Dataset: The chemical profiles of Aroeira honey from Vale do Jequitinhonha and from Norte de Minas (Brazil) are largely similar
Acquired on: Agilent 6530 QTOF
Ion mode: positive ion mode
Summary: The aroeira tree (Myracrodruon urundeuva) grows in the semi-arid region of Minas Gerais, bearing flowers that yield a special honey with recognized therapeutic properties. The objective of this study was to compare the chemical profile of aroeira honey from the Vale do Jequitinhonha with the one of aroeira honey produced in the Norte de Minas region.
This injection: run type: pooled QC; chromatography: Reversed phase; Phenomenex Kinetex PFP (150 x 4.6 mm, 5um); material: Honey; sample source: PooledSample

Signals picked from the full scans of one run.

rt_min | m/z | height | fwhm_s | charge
9.19 | 243.089 | 1.9e3 | 4 | -
9.19 | 553.268 | 1.6e3 | 3 | -
9.19 | 240.117 | 1.6e3 | 5 | -
9.19 | 267.063 | 1.5e3 | 11 | -
9.19 | 542.228 | 1.1e3 | 4 | -
9.19 | 387.169 | 3.4e3 | 4 | -
9.19 | 258.124 | 3.0e3 | 5 | -
9.19 | 105.070 | 2.9e3 | 6 | -
9.19 | 259.121 | 2.2e3 | 4 | -
9.19 | 339.088 | 2.1e3 | 4 | -
9.19 | 193.109 | 2.0e3 | 3 | -
9.19 | 307.067 | 1.7e3 | 5 | -
9.19 | 439.233 | 1.5e3 | 6 | -
9.19 | 399.259 | 1.4e3 | 5 | -
9.19 | 581.266 | 1.3e3 | 4 | -
9.19 | 216.124 | 1.1e3 | 5 | -
9.19 | 164.931 | 1.1e3 | 30 | -
9.20 | 415.238 | 4.5e3 | 4 | -
9.20 | 561.114 | 4.2e3 | 3 | 1
9.20 | 109.102 | 4.2e3 | 5 | -
9.20 | 509.172 | 3.7e3 | 4 | 1
9.20 | 143.002 | 3.3e3 | 5 | -
9.20 | 527.228 | 3.2e3 | 4 | 1
9.20 | 253.053 | 3.0e3 | 6 | -
9.20 | 243.023 | 2.8e3 | 5 | -
9.20 | 245.063 | 2.7e3 | 3 | -
9.20 | 308.132 | 2.7e3 | 6 | -
9.20 | 497.236 | 2.6e3 | 4 | 1
9.20 | 281.044 | 2.3e3 | 4 | -
9.20 | 597.295 | 2.2e3 | 4 | -
9.20 | 571.144 | 2.2e3 | 3 | -
9.20 | 223.065 | 2.2e3 | 6 | -
9.20 | 541.110 | 2.2e3 | 4 | -
9.20 | 111.011 | 2.1e3 | 6 | -
9.20 | 221.103 | 2.0e3 | 5 | -
9.20 | 108.084 | 1.8e3 | 6 | -
9.20 | 321.095 | 1.7e3 | 6 | -
9.20 | 543.108 | 1.6e3 | 4 | -
9.20 | 119.086 | 1.5e3 | 7 | -
9.20 | 277.097 | 1.4e3 | 5 | -
9.20 | 227.053 | 1.3e3 | 3 | -
9.20 | 529.194 | 1.3e3 | 2 | -
9.20 | 365.228 | 1.3e3 | 3 | -
9.20 | 623.113 | 1.3e3 | 4 | -
9.20 | 533.263 | 1.2e3 | 3 | -
9.20 | 105.041 | 1.1e3 | 6 | -
9.20 | 139.006 | 1.1e3 | 11 | -
9.21 | 199.117 | 4.7e3 | 4 | 2
9.21 | 455.210 | 4.6e3 | 4 | -
9.21 | 239.114 | 4.6e3 | 5 | -
9.21 | 478.232 | 4.3e3 | 4 | 1
9.21 | 271.064 | 4.1e3 | 3 | -
9.21 | 191.075 | 3.8e3 | 4 | -
9.21 | 261.036 | 3.3e3 | 5 | -
9.21 | 431.207 | 3.2e3 | 4 | 1
9.21 | 225.058 | 2.6e3 | 4 | -
9.21 | 401.251 | 2.4e3 | 3 | -
9.21 | 253.054 | 2.3e3 | 4 | -
9.21 | 249.093 | 2.3e3 | 4 | -
9.21 | 565.105 | 1.8e3 | 3 | -
9.21 | 457.205 | 1.8e3 | 3 | -
9.21 | 237.080 | 1.7e3 | 5 | -
9.21 | 383.030 | 1.7e3 | 4 | -
9.21 | 551.255 | 1.6e3 | 5 | -
9.21 | 142.948 | 1.5e3 | 7 | -
9.21 | 579.089 | 1.4e3 | 2 | -
9.21 | 625.112 | 1.2e3 | 3 | -
9.21 | 151.043 | 1.1e3 | 5 | -
9.21 | 314.129 | 1.1e3 | 4 | -
9.22 | 541.225 | 3.1e3 | 5 | -
9.22 | 111.081 | 2.8e3 | 6 | -
9.22 | 309.096 | 2.6e3 | 5 | -
9.22 | 383.298 | 2.2e3 | 5 | -
9.22 | 291.082 | 1.5e3 | 4 | -
9.22 | 290.093 | 1.5e3 | 4 | -
9.22 | 138.068 | 1.4e3 | 3 | -
9.22 | 245.022 | 1.3e3 | 6 | -
9.22 | 253.129 | 1.1e3 | 4 | -
9.22 | 123.012 | 1.1e3 | 4 | -
9.23 | 393.121 | 2.0e3 | 3 | -
9.23 | 141.037 | 1.1e3 | 9 | -
9.24 | 318.110 | 1.6e3 | 5 | -
9.24 | 411.198 | 1.4e3 | 3 | -
9.24 | 141.959 | 1.2e3 | 22 | -
9.25 | 147.057 | 3.6e3 | 5 | -
9.25 | 315.155 | 2.0e3 | 10 | -
9.26 | 351.096 | 1.3e3 | 4 | -
9.26 | 150.115 | 1.3e3 | 4 | -
9.27 | 258.113 | 2.6e3 | 2 | -
9.27 | 362.197 | 2.3e3 | 4 | -
9.27 | 228.101 | 1.2e3 | 4 | -
9.28 | 144.066 | 4.3e3 | 4 | -
9.28 | 336.108 | 1.7e3 | 4 | -
9.28 | 228.104 | 1.5e3 | 5 | -
9.28 | 289.127 | 1.4e3 | 3 | -
9.28 | 264.122 | 1.3e3 | 9 | -
9.28 | 267.111 | 1.2e3 | 4 | -
9.29 | 411.164 | 4.1e3 | 5 | 1
9.29 | 287.103 | 3.9e3 | 5 | -
9.29 | 319.173 | 2.5e3 | 4 | -
9.29 | 469.132 | 1.2e3 | 8 | -
9.30 | 441.803 | 1.4e3 | 27 | -
9.30 | 313.120 | 1.2e3 | 6 | -
9.30 | 124.037 | 1.1e3 | 7 | -
9.30 | 215.081 | 3.8e3 | 6 | -
9.30 | 345.148 | 1.7e3 | 14 | -
9.30 | 255.111 | 1.6e3 | 4 | -
9.30 | 317.119 | 1.1e3 | 5 | -
9.30 | 145.069 | 1.0e3 | 3 | -
9.31 | 271.086 | 3.0e3 | 4 | -
9.31 | 169.076 | 2.4e3 | 6 | -
9.31 | 335.102 | 1.2e3 | 8 | -
9.34 | 188.071 | 1.9e3 | 10 | -
9.35 | 307.177 | 3.0e3 | 3 | -
9.35 | 161.059 | 1.5e3 | 19 | -
9.35 | 289.122 | 1.3e3 | 4 | -
9.35 | 275.142 | 1.2e3 | 7 | -
9.35 | 116.931 | 1.1e3 | 34 | -
9.35 | 391.285 | 1.1e3 | 24 | -
9.35 | 446.797 | 1.1e3 | 10 | -
9.35 | 215.126 | 4.0e3 | 16 | -
9.35 | 347.123 | 3.3e3 | 12 | -
9.35 | 359.162 | 1.6e3 | 4 | -
9.35 | 132.102 | 1.6e3 | 25 | -
9.36 | 286.203 | 2.8e3 | 4 | -
9.36 | 217.104 | 2.4e3 | 17 | -
9.36 | 289.127 | 1.5e3 | 6 | -
9.36 | 121.100 | 1.1e3 | 12 | -
9.37 | 217.099 | 2.6e3 | 4 | -
9.37 | 139.075 | 1.9e3 | 10 | -
9.37 | 351.132 | 1.6e3 | 6 | -
9.37 | 483.151 | 1.5e3 | 3 | -
9.37 | 237.113 | 1.2e3 | 3 | -
9.37 | 245.078 | 1.1e3 | 6 | -
9.37 | 216.127 | 1.1e3 | 10 | -
9.38 | 365.108 | 1.5e3 | 13 | -
9.38 | 137.056 | 1.3e3 | 3 | -
9.38 | 149.062 | 1.2e3 | 3 | -
9.38 | 358.154 | 1.2e3 | 5 | -
9.38 | 143.073 | 1.1e3 | 4 | -
9.38 | 233.138 | 1.1e3 | 11 | -
9.39 | 251.015 | 2.8e3 | 5 | -
9.39 | 379.101 | 2.7e3 | 4 | -
9.39 | 123.081 | 2.3e3 | 6 | -
9.39 | 303.134 | 2.3e3 | 7 | -
9.39 | 149.097 | 2.0e3 | 3 | -
9.39 | 421.021 | 2.0e3 | 4 | -
9.39 | 300.997 | 1.4e3 | 6 | -
9.39 | 114.067 | 1.4e3 | 10 | -
9.39 | 189.127 | 1.3e3 | 5 | -
9.39 | 395.076 | 1.3e3 | 3 | -
9.39 | 403.156 | 1.3e3 | 5 | -
9.39 | 127.039 | 1.3e3 | 5 | -
9.39 | 177.995 | 1.2e3 | 7 | -
9.39 | 153.136 | 1.1e3 | 8 | -
9.39 | 165.127 | 1.1e3 | 8 | -
9.40 | 191.002 | 4.3e3 | 4 | -
9.40 | 399.044 | 4.2e3 | 4 | -
9.40 | 207.139 | 3.5e3 | 4 | -
9.40 | 418.245 | 2.5e3 | 4 | -
9.40 | 147.983 | 2.2e3 | 4 | -
9.40 | 305.157 | 1.8e3 | 30 | -
9.40 | 338.954 | 1.5e3 | 3 | -
9.40 | 275.994 | 1.5e3 | 5 | -
9.40 | 244.047 | 1.4e3 | 4 | -
9.40 | 148.991 | 1.1e3 | 6 | -
9.40 | 136.970 | 1.1e3 | 3 | -
9.41 | 107.049 | 4.8e3 | 6 | -
9.41 | 153.029 | 2.5e3 | 4 | -
9.41 | 204.012 | 2.0e3 | 4 | -
9.41 | 343.135 | 1.9e3 | 6 | -
9.41 | 175.007 | 1.5e3 | 5 | -
9.41 | 136.075 | 1.3e3 | 11 | -
9.41 | 427.038 | 1.2e3 | 4 | -
9.41 | 151.075 | 1.2e3 | 8 | -
9.41 | 105.045 | 1.1e3 | 4 | -
9.41 | 163.979 | 1.1e3 | 6 | -
9.41 | 111.044 | 1.1e3 | 28 | -
9.41 | 317.157 | 1.1e3 | 8 | -
9.41 | 249.025 | 3.2e3 | 5 | -
9.41 | 316.977 | 2.2e3 | 6 | -
9.41 | 100.933 | 1.7e3 | 6 | -
9.41 | 260.024 | 1.2e3 | 3 | -
9.41 | 172.061 | 1.1e3 | 5 | -
9.42 | 371.228 | 2.9e3 | 4 | -
9.42 | 388.256 | 2.1e3 | 3 | -
9.42 | 123.044 | 1.8e3 | 5 | -
9.42 | 345.151 | 1.7e3 | 10 | -
9.43 | 382.148 | 1.7e3 | 45 | -
9.43 | 445.153 | 1.2e3 | 6 | -
9.43 | 174.055 | 1.2e3 | 8 | -
9.44 | 463.172 | 2.7e3 | 13 | 1
9.44 | 339.086 | 1.8e3 | 3 | -
9.44 | 391.286 | 1.4e3 | 21 | -
9.45 | 399.128 | 2.1e3 | 11 | -
9.45 | 141.037 | 1.3e3 | 10 | -
9.45 | 385.084 | 1.3e3 | 6 | -
9.45 | 388.132 | 1.1e3 | 7 | -
9.46 | 150.112 | 2.0e3 | 33 | -
9.46 | 290.103 | 1.7e3 | 5 | -
9.46 | 311.139 | 1.6e3 | 28 | -
9.46 | 245.138 | 1.3e3 | 5 | -
9.46 | 141.003 | 1.3e3 | 12 | -
9.46 | 137.964 | 1.2e3 | 17 | -
9.46 | 257.132 | 1.1e3 | 13 | -
9.46 | 176.072 | 2.5e3 | 3 | -
9.47 | 244.943 | 2.0e3 | 8 | -
9.47 | 349.098 | 1.8e3 | 19 | -
9.47 | 363.118 | 1.2e3 | 4 | -
9.47 | 283.170 | 1.2e3 | 7 | -
9.47 | 335.108 | 1.1e3 | 6 | -
9.47 | 292.166 | 1.1e3 | 5 | -
9.48 | 185.108 | 3.2e3 | 4 | -
9.48 | 166.087 | 1.4e3 | 4 | -
9.48 | 485.165 | 1.2e3 | 8 | -
9.49 | 153.138 | 1.2e3 | 8 | -
9.50 | 267.119 | 1.9e3 | 3 | -
9.50 | 158.060 | 1.6e3 | 7 | -
9.51 | 411.157 | 2.3e3 | 5 | -
9.51 | 109.071 | 1.6e3 | 12 | -
9.51 | 207.032 | 1.2e3 | 29 | -
9.52 | 407.189 | 2.4e3 | 4 | -
9.52 | 335.162 | 1.2e3 | 5 | -
9.52 | 142.947 | 1.1e3 | 4 | -
9.52 | 352.111 | 2.1e3 | 9 | -
9.52 | 373.155 | 2.0e3 | 4 | -
9.52 | 311.110 | 1.3e3 | 6 | -
9.52 | 170.995 | 1.1e3 | 5 | -
9.53 | 188.071 | 3.2e3 | 4 | 1
9.53 | 307.078 | 1.4e3 | 9 | -
9.53 | 105.034 | 1.3e3 | 9 | -
9.53 | 446.794 | 1.2e3 | 8 | -
9.54 | 476.184 | 1.4e3 | 3 | 1
9.54 | 242.155 | 1.3e3 | 6 | -
9.54 | 148.040 | 1.2e3 | 13 | -
9.55 | 337.091 | 3.6e3 | 6 | -
9.55 | 194.119 | 1.1e3 | 19 | -
9.55 | 335.096 | 1.1e3 | 6 | -
9.56 | 274.117 | 2.8e3 | 6 | -
9.56 | 243.113 | 1.8e3 | 5 | -
9.56 | 338.343 | 1.1e3 | 30 | -
9.57 | 109.065 | 4.0e3 | 6 | -
9.57 | 473.192 | 3.9e3 | 7 | -
9.57 | 128.071 | 2.6e3 | 5 | -
9.57 | 200.165 | 1.2e3 | 4 | -
9.57 | 179.072 | 1.1e3 | 5 | -
9.57 | 152.071 | 4.7e3 | 4 | -
9.57 | 109.067 | 4.6e3 | 5 | -
9.57 | 234.149 | 1.9e3 | 16 | -
9.57 | 321.096 | 1.9e3 | 13 | -
9.57 | 399.126 | 1.7e3 | 19 | -
9.57 | 240.137 | 1.4e3 | 5 | -
9.57 | 120.044 | 1.3e3 | 7 | -
9.57 | 265.026 | 1.2e3 | 5 | -
9.58 | 120.047 | 1.6e3 | 4 | -
9.58 | 421.168 | 1.1e3 | 5 | -
9.59 | 313.120 | 2.3e3 | 8 | -
9.59 | 233.132 | 1.9e3 | 5 | -
9.59 | 136.047 | 1.1e3 | 5 | -
9.59 | 140.954 | 1.0e3 | 8 | -
9.60 | 195.088 | 4.4e3 | 4 | -
9.60 | 116.050 | 3.6e3 | 4 | -
9.60 | 172.039 | 2.8e3 | 5 | -
9.60 | 138.066 | 1.7e3 | 6 | -
9.60 | 474.197 | 1.7e3 | 7 | -
9.60 | 389.175 | 1.7e3 | 10 | -
9.60 | 265.135 | 1.6e3 | 5 | -
9.60 | 159.090 | 1.5e3 | 6 | -
9.60 | 427.187 | 1.4e3 | 4 | -
9.60 | 105.036 | 1.2e3 | 11 | -
9.61 | 162.055 | 1.9e3 | 6 | -
9.61 | 136.076 | 1.2e3 | 8 | -
9.62 | 360.131 | 1.3e3 | 3 | -
9.62 | 249.112 | 1.1e3 | 3 | -
9.62 | 260.093 | 4.6e3 | 4 | -
9.62 | 303.136 | 2.6e3 | 18 | -
9.62 | 173.107 | 2.6e3 | 4 | -
9.62 | 289.124 | 1.6e3 | 14 | -
9.62 | 130.068 | 1.2e3 | 6 | -
9.62 | 200.109 | 1.1e3 | 6 | -
9.63 | 319.172 | 2.5e3 | 4 | -
9.63 | 105.070 | 1.3e3 | 14 | -
9.63 | 189.128 | 1.2e3 | 5 | -
9.64 | 126.968 | 1.3e3 | 16 | -
9.64 | 128.049 | 1.3e3 | 5 | -
9.64 | 315.156 | 1.2e3 | 7 | -
9.64 | 265.022 | 1.2e3 | 7 | -
9.64 | 170.996 | 1.0e3 | 11 | -
9.65 | 349.125 | 3.8e3 | 5 | -
9.65 | 161.067 | 1.5e3 | 4 | -
9.65 | 425.183 | 1.4e3 | 6 | -
9.65 | 285.122 | 1.3e3 | 12 | -
9.65 | 133.064 | 1.2e3 | 14 | -
9.65 | 214.181 | 1.2e3 | 10 | -
9.65 | 132.045 | 1.1e3 | 8 | -
9.66 | 289.162 | 4.4e3 | 8 | 1
9.66 | 307.114 | 1.6e3 | 6 | -
9.66 | 353.112 | 1.2e3 | 10 | -
9.67 | 158.097 | 2.2e3 | 9 | -
9.67 | 311.118 | 1.6e3 | 3 | -
9.67 | 121.088 | 1.4e3 | 8 | -
9.67 | 350.119 | 1.4e3 | 5 | -
9.67 | 425.191 | 1.2e3 | 4 | -
9.67 | 124.041 | 1.2e3 | 7 | -
9.67 | 273.180 | 1.1e3 | 7 | -
9.68 | 335.107 | 1.6e3 | 6 | -
9.68 | 267.114 | 4.4e3 | 9 | -
9.68 | 120.081 | 3.3e3 | 5 | -
9.68 | 240.942 | 3.1e3 | 150 | -
9.68 | 389.179 | 1.8e3 | 6 | -
9.68 | 158.153 | 1.2e3 | 14 | -
9.68 | 216.980 | 1.1e3 | 20 | -
9.68 | 153.138 | 1.1e3 | 7 | -
9.69 | 171.092 | 4.8e3 | 7 | 1
9.69 | 334.223 | 3.4e3 | 4 | -
9.69 | 149.059 | 2.2e3 | 16 | -
9.69 | 122.067 | 1.6e3 | 7 | -
9.69 | 365.106 | 1.3e3 | 12 | -
9.69 | 245.131 | 1.3e3 | 7 | -
9.69 | 137.097 | 1.2e3 | 5 | -
9.70 | 263.120 | 2.1e3 | 5 | -
9.70 | 150.115 | 1.7e3 | 4 | -
9.70 | 349.181 | 1.1e3 | 3 | -
9.71 | 317.156 | 1.6e3 | 5 | -
9.71 | 233.136 | 1.4e3 | 9 | -
9.71 | 141.959 | 1.3e3 | 18 | -
9.72 | 195.066 | 2.9e3 | 4 | -
9.72 | 315.146 | 2.2e3 | 8 | -
9.72 | 267.063 | 1.7e3 | 26 | -
9.72 | 115.053 | 1.1e3 | 5 | -
9.72 | 139.075 | 1.1e3 | 26 | -
9.73 | 161.062 | 1.1e3 | 4 | -
9.73 | 265.024 | 1.1e3 | 12 | -
9.73 | 123.045 | 1.5e3 | 5 | -
9.73 | 363.197 | 1.0e3 | 4 | -
9.74 | 547.201 | 2.5e3 | 9 | -
9.74 | 367.129 | 2.1e3 | 7 | -
9.74 | 367.080 | 2.0e3 | 4 | -
9.75 | 353.157 | 3.1e3 | 9 | -
9.75 | 239.085 | 1.1e3 | 10 | -
9.76 | 284.112 | 3.4e3 | 40 | -
9.76 | 209.114 | 2.8e3 | 6 | -
9.76 | 151.111 | 1.1e3 | 9 | -
9.76 | 392.242 | 1.1e3 | 4 | -
9.76 | 371.121 | 1.1e3 | 5 | -
9.76 | 166.960 | 1.0e3 | 20 | -
9.77 | 345.152 | 2.0e3 | 6 | -
9.77 | 349.136 | 1.5e3 | 6 | -
9.77 | 152.903 | 1.5e3 | 23 | -
9.78 | 331.129 | 3.7e3 | 18 | -
9.78 | 329.168 | 1.4e3 | 5 | -
9.78 | 289.128 | 1.1e3 | 5 | -
9.79 | 253.104 | 3.1e3 | 5 | -
9.79 | 303.140 | 2.0e3 | 11 | -
9.79 | 533.221 | 1.4e3 | 6 | -
9.79 | 477.823 | 1.2e3 | 9 | -
9.79 | 409.183 | 2.6e3 | 4 | -
9.79 | 110.975 | 2.5e3 | 36 | -
9.79 | 289.161 | 2.0e3 | 8 | -
9.79 | 382.148 | 1.8e3 | 56 | -
9.79 | 171.054 | 1.7e3 | 4 | -
9.79 | 144.080 | 1.3e3 | 6 | -
9.79 | 153.138 | 1.1e3 | 27 | -
9.80 | 160.076 | 2.4e3 | 6 | -
9.80 | 432.281 | 2.1e3 | 4 | -
9.80 | 415.254 | 2.0e3 | 5 | -
9.80 | 273.180 | 1.3e3 | 6 | -
9.80 | 123.117 | 1.3e3 | 7 | -
9.80 | 279.159 | 1.3e3 | 56 | -
9.81 | 293.100 | 1.8e3 | 5 | -
9.82 | 367.077 | 4.3e3 | 5 | 1
9.82 | 311.114 | 3.2e3 | 4 | -
9.82 | 349.183 | 1.4e3 | 18 | -
9.83 | 195.092 | 4.5e3 | 4 | -
9.83 | 309.160 | 2.5e3 | 5 | -
9.83 | 213.103 | 1.7e3 | 4 | -
9.83 | 114.092 | 1.5e3 | 27 | -
9.83 | 305.155 | 1.4e3 | 5 | -
9.83 | 122.124 | 1.1e3 | 7 | -
9.83 | 446.799 | 1.1e3 | 9 | -
9.84 | 229.096 | 2.0e3 | 5 | -
9.84 | 354.162 | 1.5e3 | 2 | -
9.84 | 324.135 | 4.2e3 | 4 | 1
9.84 | 237.109 | 1.5e3 | 4 | -
9.84 | 391.283 | 1.2e3 | 11 | -
9.84 | 243.941 | 1.0e3 | 27 | -
9.85 | 357.151 | 1.6e3 | 5 | -
9.85 | 100.934 | 1.6e3 | 11 | -
9.85 | 311.140 | 1.5e3 | 11 | -
9.85 | 336.107 | 1.2e3 | 6 | -
9.85 | 181.122 | 1.2e3 | 6 | -
9.85 | 265.027 | 1.2e3 | 5 | -
9.86 | 315.156 | 1.5e3 | 9 | -
9.86 | 307.108 | 1.1e3 | 9 | -
9.87 | 273.124 | 3.8e3 | 5 | 1
9.87 | 128.071 | 2.2e3 | 4 | -
9.87 | 227.118 | 1.9e3 | 5 | -
9.87 | 161.066 | 1.9e3 | 6 | -
9.87 | 114.066 | 1.6e3 | 11 | -
9.87 | 221.115 | 1.2e3 | 6 | -
